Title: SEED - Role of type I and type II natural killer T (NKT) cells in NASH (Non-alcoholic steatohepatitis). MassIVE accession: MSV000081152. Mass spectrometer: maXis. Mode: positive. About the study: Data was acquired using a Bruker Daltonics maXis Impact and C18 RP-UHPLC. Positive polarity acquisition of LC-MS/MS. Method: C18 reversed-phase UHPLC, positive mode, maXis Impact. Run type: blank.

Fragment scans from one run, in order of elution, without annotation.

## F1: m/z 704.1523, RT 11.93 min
87.0440/39
90.9785/8
158.9651/17
200.1201/13
203.1275/13
226.9515/100
294.9416/8
669.4286/8
701.4835/20
702.4880/15

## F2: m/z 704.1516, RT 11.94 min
87.0443/47
90.9780/11
158.9654/25
175.1337/9
203.1260/18
226.9523/100
362.9315/14
690.4719/10
701.4849/46
702.4848/14

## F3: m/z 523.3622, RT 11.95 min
90.9762/8
158.9646/5
216.9266/5
218.9199/4
226.9526/3
252.8783/8
309.2846/5
521.2545/8
521.3080/4
523.3638/100

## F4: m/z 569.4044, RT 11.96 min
90.9775/12
158.9645/37
226.9523/48
227.9550/4
521.3659/3
567.3068/6
567.3892/81
569.4052/100

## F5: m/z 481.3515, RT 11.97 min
158.9637/5
435.2202/5
479.2458/32
479.3349/80
481.3533/100

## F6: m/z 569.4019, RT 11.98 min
90.9766/11
158.9647/37
226.9527/48
227.9552/3
527.3552/3
567.2920/9
567.3865/86
569.4026/100

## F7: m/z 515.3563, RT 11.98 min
90.9782/9
158.9634/7
226.9543/10
243.9411/3
469.3165/6
470.3221/3
473.2599/4
513.3433/6
513.4045/4
515.3593/100

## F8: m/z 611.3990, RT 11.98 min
87.0450/62
135.0027/35
158.9635/49
200.9542/65
226.9507/68
309.2782/100
310.2801/44
588.3885/50
609.0670/32
609.3254/38

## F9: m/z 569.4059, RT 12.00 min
90.9766/20
132.9873/2
158.9650/26
226.9530/48
227.9536/2
294.9419/3
567.3054/12
567.3881/68
567.8688/2
569.4036/100

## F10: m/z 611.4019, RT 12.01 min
87.0440/11
200.9508/6
216.9238/4
226.9532/6
309.2803/9
310.2852/3
588.3937/5
608.7213/4
609.3141/10
611.4094/100

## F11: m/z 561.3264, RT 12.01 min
90.9760/12
158.9653/17
226.9521/7
282.2791/4
309.2807/15
515.3228/12
559.2610/4
559.3816/88
559.5179/90
561.3260/100

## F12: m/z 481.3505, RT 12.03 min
90.9755/4
107.9673/6
158.9637/5
479.1937/4
479.2451/20
479.3387/53
481.3508/100

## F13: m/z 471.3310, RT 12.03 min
471.3302/100

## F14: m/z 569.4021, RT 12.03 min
90.9767/12
158.9646/34
216.9218/3
226.9524/54
567.3006/9
567.3869/93
567.8657/3
569.4013/100

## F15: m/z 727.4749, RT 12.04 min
216.9241/16
226.9529/45
705.4699/36
705.8096/43
706.1411/34
706.4758/22
724.8186/19
725.1548/36
725.4863/21
727.4763/100

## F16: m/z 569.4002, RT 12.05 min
90.9769/11
158.9644/31
162.9997/5
226.9514/58
228.9557/3
230.9843/3
523.3361/3
567.3041/15
567.3909/76
569.4023/100

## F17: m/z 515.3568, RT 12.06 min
90.9771/4
158.9641/14
175.0341/4
184.8914/6
226.9510/6
513.3359/5
513.3770/8
515.3549/100

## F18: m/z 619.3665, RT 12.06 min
158.9653/8
226.9483/11
455.9933/6
477.9972/8
540.0091/19
558.0136/10
616.5858/35
617.3621/7
617.4117/18
619.3674/100

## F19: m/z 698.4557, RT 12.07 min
87.0438/23
90.9785/16
158.9654/46
203.1258/5
216.9228/7
226.9516/74
309.2774/16
310.2816/7
696.4557/7
698.4550/100

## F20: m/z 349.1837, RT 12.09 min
80.9506/5
333.1541/4
347.1668/30
349.1840/100

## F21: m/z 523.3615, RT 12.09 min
80.9482/5
90.9773/15
158.9654/12
184.8914/7
216.9206/6
218.9213/5
226.9487/5
283.2697/4
521.2565/6
523.3607/100

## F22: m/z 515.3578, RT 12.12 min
90.9768/7
107.9669/5
158.9644/9
184.8884/7
226.9498/8
469.3132/5
513.2626/5
513.3494/9
515.3545/100

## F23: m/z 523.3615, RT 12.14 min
90.9760/9
158.9657/23
184.8880/13
216.9229/10
218.9235/5
226.9522/6
252.8758/15
309.2825/5
521.2552/8
523.3607/100

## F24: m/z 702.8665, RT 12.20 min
90.9770/6
158.9640/19
226.9510/100
227.9529/4
294.9387/7
362.9262/19
430.9155/7
699.4648/5
